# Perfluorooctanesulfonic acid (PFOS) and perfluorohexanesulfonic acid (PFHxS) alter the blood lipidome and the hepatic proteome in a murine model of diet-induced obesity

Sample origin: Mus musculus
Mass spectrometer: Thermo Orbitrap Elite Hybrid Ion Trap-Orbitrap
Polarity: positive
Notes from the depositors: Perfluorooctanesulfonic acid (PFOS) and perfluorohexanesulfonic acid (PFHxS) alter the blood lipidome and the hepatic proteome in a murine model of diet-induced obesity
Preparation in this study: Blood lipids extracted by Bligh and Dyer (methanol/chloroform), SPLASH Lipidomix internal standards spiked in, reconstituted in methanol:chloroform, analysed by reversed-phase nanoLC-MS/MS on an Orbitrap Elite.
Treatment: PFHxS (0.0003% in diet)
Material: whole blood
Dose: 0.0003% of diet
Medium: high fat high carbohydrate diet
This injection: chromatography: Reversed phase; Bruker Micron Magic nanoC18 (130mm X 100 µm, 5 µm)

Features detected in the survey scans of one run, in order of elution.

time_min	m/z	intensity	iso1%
0.19	974.812	3.2e4	-
0.19	1110.787	2.0e4	-
0.19	703.867	4.4e3	-
0.19	823.937	4.3e3	-
0.19	959.911	4.0e3	-
0.19	882.926	2.4e3	-
0.32	610.183	8.6e3	37
0.32	425.287	6.1e3	-
0.32	615.138	4.8e3	-
0.32	501.080	3.9e3	-
0.39	393.083	3.4e4	28
0.39	393.298	2.2e4	-
0.39	362.930	1.0e4	-
0.47	363.163	3.6e4	-
0.47	434.208	3.1e4	-
0.47	407.189	2.4e4	-
0.47	350.252	1.5e4	-
0.54	371.131	2.8e4	-
0.54	371.168	1.8e4	-
0.54	357.152	1.5e4	-
0.54	353.121	1.4e4	-
0.54	367.136	1.4e4	-
0.54	425.178	8.4e3	-
0.68	383.168	2.9e4	-
0.75	351.142	3.5e4	-
0.75	391.194	3.3e4	-
0.75	397.184	3.0e4	-
0.75	500.278	2.4e4	-
0.75	384.330	2.2e4	-
0.75	393.189	2.1e4	-
0.82	379.173	2.8e4	-
0.82	383.204	2.7e4	-
2.53	391.209	2.7e4	-
2.60	360.206	3.0e4	-
2.60	401.193	2.5e4	-
2.60	404.977	2.4e4	-
2.60	415.224	2.3e4	-
2.60	589.812	2.3e4	-
2.60	379.180	2.2e4	-
2.60	470.241	2.1e4	-
2.67	360.175	2.6e4	-
2.73	363.162	1.1e4	-
2.73	407.189	8.6e3	-
2.73	451.214	8.0e3	-
2.81	414.270	1.2e4	-
2.81	376.945	1.0e4	-
2.81	442.870	4.0e3	-
2.88	425.288	7.5e3	-
2.88	362.930	6.9e3	-
2.88	368.888	5.1e3	-
2.88	428.855	4.0e3	-
2.88	396.935	2.2e3	-
2.88	496.066	1.8e3	-
2.88	359.070	1.7e3	-
2.95	414.840	3.7e3	-
2.95	470.099	3.0e3	-
2.95	506.832	2.7e3	-
2.95	518.884	2.5e3	-
2.95	354.873	2.4e3	-
2.95	426.891	2.2e3	-
2.95	442.301	2.1e3	-
2.95	500.874	1.6e3	-
2.95	578.850	1.5e3	-
3.03	541.120	1.6e4	33
3.03	380.969	6.0e3	-
3.03	892.271	3.9e3	80
3.03	615.139	3.5e3	49
3.03	1040.308	3.0e3	94
3.03	504.869	3.0e3	-
3.03	490.853	2.9e3	-
3.03	412.876	2.1e3	-
3.03	492.817	2.1e3	-
3.03	377.000	2.0e3	-
3.03	438.975	2.0e3	-
3.03	564.835	2.0e3	-
3.03	486.858	1.9e3	-
3.03	452.870	1.8e3	-
3.03	708.169	1.7e3	71
3.03	601.087	1.7e3	-
3.03	372.883	1.5e3	-
3.11	855.206	3.4e4	-
3.11	832.240	2.2e4	-
3.11	1146.325	2.2e4	108
3.11	1003.243	2.1e4	-
3.11	924.269	2.0e4	84
3.11	1072.307	1.9e4	104
3.11	1005.242	1.5e4	53
3.11	1220.344	1.2e4	117
3.11	858.204	8.7e3	44
3.11	982.256	8.0e3	77
3.11	929.224	7.2e3	76
3.11	908.238	7.1e3	75
3.11	1151.280	6.4e3	101
3.11	584.127	6.1e3	73
3.11	835.238	6.1e3	40
3.11	1077.262	5.9e3	98
3.11	777.232	5.5e3	73
3.11	907.259	5.0e3	60
3.11	430.914	4.8e3	-
3.11	621.636	4.4e3	85
3.11	547.118	4.3e3	84
3.11	980.277	4.2e3	98
3.11	864.266	4.0e3	69
3.11	621.136	3.5e3	-
3.11	741.195	3.2e3	-
3.11	1012.303	3.2e3	82
3.11	473.099	2.9e3	72
3.11	437.588	2.9e3	-
3.11	1225.299	2.9e3	121
3.11	685.203	2.9e3	-
3.11	837.196	2.9e3	71
3.11	1057.275	2.6e3	101
3.11	560.871	2.5e3	-
3.11	516.944	2.5e3	-
3.11	512.106	2.4e3	-
3.11	703.213	2.3e3	-
3.11	424.897	2.3e3	-
3.11	527.068	2.3e3	-
3.11	947.220	2.2e3	72
3.11	465.083	2.2e3	-
3.11	987.212	2.1e3	94
3.11	686.199	2.1e3	-
3.11	913.194	2.0e3	82
3.11	782.188	2.0e3	-
3.11	704.210	1.9e3	-
3.11	834.219	1.8e3	-
3.11	659.145	1.8e3	-
3.11	783.185	1.8e3	-
3.11	630.191	1.8e3	-
3.11	658.146	1.7e3	-
3.11	1161.342	1.6e3	85
3.11	1130.294	1.6e3	106
3.11	725.164	1.5e3	-
3.11	874.262	1.5e3	-
3.11	427.084	1.5e3	-
3.11	550.820	1.4e3	-
3.11	762.197	1.3e3	-
3.11	783.164	1.2e3	-
3.11	1300.320	1.2e3	116
3.11	689.158	1.2e3	-
3.11	502.593	1.1e3	-
3.11	911.215	1.1e3	-
3.18	963.251	3.5e4	89
3.18	1111.288	1.4e4	102
3.18	889.232	1.1e4	82
3.18	1037.270	1.1e4	92
3.18	1185.307	7.7e3	116
3.18	906.259	5.4e3	-
3.18	1294.362	4.7e3	112
3.18	799.182	4.6e3	70
3.18	1259.326	3.2e3	122
3.18	742.195	2.6e3	62
3.18	1056.274	2.5e3	-
3.18	521.118	2.0e3	-
3.18	595.137	1.5e3	-
3.18	686.183	1.4e3	-
3.18	1160.342	1.1e3	-
3.30	758.222	2.0e3	-
3.34	467.043	1.0e4	-
3.34	461.026	4.3e3	-
3.44	371.009	1.8e3	-
3.47	400.968	1.7e3	-
3.55	393.298	5.3e3	29
3.55	464.143	4.2e3	-
3.55	543.117	2.4e3	30
3.55	414.269	2.2e3	-
3.55	527.069	1.9e3	-
3.62	607.870	5.0e3	-
3.62	524.768	4.7e3	-
3.62	518.752	4.3e3	-
3.62	460.815	4.1e3	-
3.62	480.804	3.2e3	-
3.62	507.787	2.7e3	-
3.62	602.914	1.9e3	-
3.62	512.742	1.6e3	-
3.62	452.872	1.2e3	-
3.62	967.717	1.2e3	-
3.62	609.865	1.2e3	-
3.62	638.701	1.1e3	-
3.66	382.837	2.9e4	-
3.66	376.820	2.7e4	-
3.66	491.814	1.1e4	-
3.66	496.770	1.1e4	-
3.66	502.787	1.0e4	-
3.66	377.882	8.6e3	-
3.66	398.802	8.5e3	-
3.66	497.831	8.4e3	-
3.66	371.865	7.0e3	-
3.66	404.819	6.7e3	-
3.66	492.876	6.7e3	-
3.66	612.825	6.5e3	-
3.66	606.808	6.4e3	-
3.66	611.763	5.8e3	-
3.66	617.780	5.7e3	-
3.66	372.926	5.4e3	-
3.66	486.859	4.9e3	-
3.66	455.843	4.9e3	-
3.66	460.799	4.5e3	-
3.66	360.855	4.4e3	-
3.66	726.757	4.1e3	-
3.66	727.819	3.8e3	-
3.66	378.816	3.8e3	-
3.66	487.920	3.8e3	-
3.66	732.774	3.7e3	-
3.66	384.833	3.6e3	-
3.66	392.793	3.5e3	-
3.66	420.784	3.3e3	-
3.66	616.719	3.2e3	-
3.66	731.713	3.2e3	-
3.66	622.736	2.9e3	-
3.66	355.900	2.6e3	-
3.66	540.733	2.1e3	-
3.66	468.867	2.0e3	-
3.66	482.781	2.0e3	-
3.66	737.730	1.9e3	-
3.66	366.909	1.9e3	-
3.66	394.831	1.8e3	-
3.66	414.775	1.7e3	-
3.66	485.055	1.7e3	-
3.66	511.734	1.7e3	-
3.66	406.924	1.6e3	-
3.66	504.782	1.6e3	-
3.66	498.766	1.4e3	-
3.66	506.779	1.3e3	-
3.69	400.798	1.3e3	-
3.79	430.853	1.5e3	-
3.79	392.846	1.1e3	-
3.82	414.828	1.6e3	-
3.84	436.890	1.5e3	-
3.87	454.901	1.4e3	-
3.97	540.159	1.3e3	-
4.05	434.882	2.5e3	-
4.16	963.251	3.5e4	83
4.16	889.232	1.4e4	77
4.16	1111.288	1.2e4	96
4.16	1037.270	1.0e4	98
4.16	832.240	9.1e3	63
4.16	1186.307	8.5e3	94
4.16	1185.307	6.7e3	-
4.16	799.183	4.9e3	73
4.16	741.195	4.7e3	-
4.16	1149.326	3.5e3	-
4.16	1222.345	3.0e3	-
4.16	906.259	3.0e3	73
4.16	1259.326	2.8e3	112
4.16	947.220	2.5e3	86
4.16	743.193	2.3e3	-
4.16	980.278	1.7e3	88
4.16	652.145	1.7e3	-
4.16	725.164	1.6e3	-
4.16	1003.286	1.5e3	-
4.16	507.101	1.5e3	-
4.16	1076.306	1.4e3	-
4.16	653.142	1.2e3	-
4.16	1151.324	1.1e3	-
4.21	1224.343	1.4e3	-
4.21	873.201	1.4e3	76
4.29	436.089	1.2e3	-
4.31	1296.364	1.4e3	-
4.38	447.100	5.2e3	-
4.38	521.118	3.8e3	-
4.38	742.195	3.2e3	-
4.38	1116.285	2.2e3	-
4.38	510.108	1.5e3	-
4.38	1263.323	1.4e3	-
4.38	669.156	1.3e3	-
4.38	597.133	1.2e3	-
4.41	776.580	2.8e3	-
4.41	790.559	1.2e3	-
4.47	1297.364	1.2e3	-
4.49	850.251	2.7e4	74
4.49	924.270	5.9e3	81
4.49	616.140	1.3e3	-
4.49	1294.363	1.2e3	-
4.49	510.609	1.2e3	84
4.54	1072.307	4.8e3	97
4.54	1220.344	2.9e3	111
4.54	776.232	2.5e3	67
4.54	908.238	2.4e3	76
4.54	1223.345	2.2e3	-
4.54	702.213	1.7e3	58
4.54	834.219	1.2e3	74
4.57	998.288	1.6e4	98
4.57	1146.325	5.4e3	109
4.57	852.230	2.3e3	87
4.57	1150.325	1.9e3	-
4.57	628.195	1.3e3	-
4.59	1001.267	1.6e3	-
4.59	1000.266	1.5e3	-
4.62	732.774	1.1e3	-
4.64	748.548	3.2e3	-
4.64	982.257	2.1e3	90
4.64	929.225	1.4e3	87
4.64	1153.281	1.4e3	-
4.64	1295.364	1.3e3	-
4.64	1077.263	1.2e3	87
4.69	855.206	5.6e3	73
4.69	1003.244	3.9e3	74
4.69	776.580	3.3e3	-
4.69	949.199	2.4e3	-
4.69	951.197	1.8e3	-
4.69	802.163	1.8e3	72
4.69	637.093	1.8e3	-
4.69	857.185	1.8e3	62
4.69	654.124	1.4e3	-
4.69	875.180	1.3e3	84
4.69	1152.282	1.2e3	-
4.69	1097.237	1.1e3	-
4.69	1099.236	1.1e3	-
4.69	1024.219	1.1e3	91
4.69	727.143	1.1e3	-
4.71	758.221	1.8e3	64
4.76	685.203	3.9e3	67
4.76	448.099	1.2e3	-
4.80	449.096	1.6e3	-
4.80	580.123	1.3e3	-
4.80	624.236	1.2e3	-
4.85	684.203	7.1e3	-
4.85	550.217	1.3e3	-
4.85	614.178	1.2e3	-
4.92	580.105	3.9e3	-
4.92	653.124	3.2e3	-
4.92	564.074	2.7e3	-
4.92	950.199	2.7e3	-
4.92	595.137	2.6e3	-
4.92	801.162	2.4e3	-
4.92	565.071	1.9e3	32
4.92	1002.264	1.9e3	-
4.92	854.228	1.6e3	-
4.92	1023.218	1.3e3	-
4.92	1098.237	1.2e3	-
4.92	374.080	1.1e3	-
4.96	430.888	8.6e3	-
4.96	432.885	8.0e3	9
4.96	428.891	4.5e3	-
4.96	452.870	1.5e3	-
4.98	799.182	2.7e3	-
4.98	507.083	2.3e3	-
4.98	475.003	1.8e3	-
5.02	1149.327	1.8e3	-
5.02	972.673	1.2e3	-
5.05	447.123	5.5e3	-
5.10	505.087	9.2e3	-
5.15	601.087	1.4e3	-
5.15	449.121	1.3e3	-
5.17	999.289	7.9e3	-
5.17	926.269	1.8e3	-
5.17	465.142	1.8e3	-
5.17	395.080	1.6e3	-
5.17	1223.346	1.3e3	-
5.19	850.251	1.6e4	-
5.19	852.249	8.8e3	-
5.19	613.181	3.0e3	-
5.19	581.102	2.4e3	-
5.19	1073.307	2.3e3	82
5.19	854.248	1.7e3	-
5.19	596.133	1.3e3	-
5.23	394.082	1.7e3	-
5.23	392.288	1.7e3	-
5.26	428.891	2.8e3	-
5.26	434.882	2.2e3	-
5.26	374.102	1.5e3	-
5.33	1114.287	2.7e3	-
5.48	1146.326	2.5e3	-
5.48	1040.269	1.4e3	-
5.55	801.162	1.2e3	-
5.55	949.199	1.1e3	-
5.69	1114.287	1.9e3	-
5.96	846.578	1.4e3	-
6.00	614.707	1.1e3	-
6.02	636.690	1.4e3	41
6.06	371.316	3.4e3	33
6.06	576.715	1.1e3	-
6.10	658.672	1.1e3	-
6.12	524.768	7.5e3	-
6.12	644.718	6.7e3	-
6.12	562.715	4.3e3	-
6.12	666.699	4.1e3	14
6.12	764.667	3.7e3	-
6.12	568.732	3.5e3	-
6.12	726.628	2.7e3	-
6.12	688.681	2.6e3	-
6.12	660.682	2.4e3	-
6.12	382.837	2.4e3	-
6.12	622.736	2.1e3	-
6.12	786.649	2.0e3	-
6.12	710.663	1.9e3	-
6.12	742.685	1.8e3	-
6.12	638.700	1.7e3	-
6.12	732.645	1.6e3	-
6.12	555.698	1.5e3	-
6.12	808.631	1.5e3	-
6.12	802.614	1.5e3	-
6.12	884.616	1.4e3	-
6.12	874.577	1.4e3	-
6.12	617.781	1.3e3	-
6.12	830.613	1.3e3	-
6.12	824.596	1.3e3	-
6.12	737.730	1.2e3	-
6.12	868.560	1.2e3	-
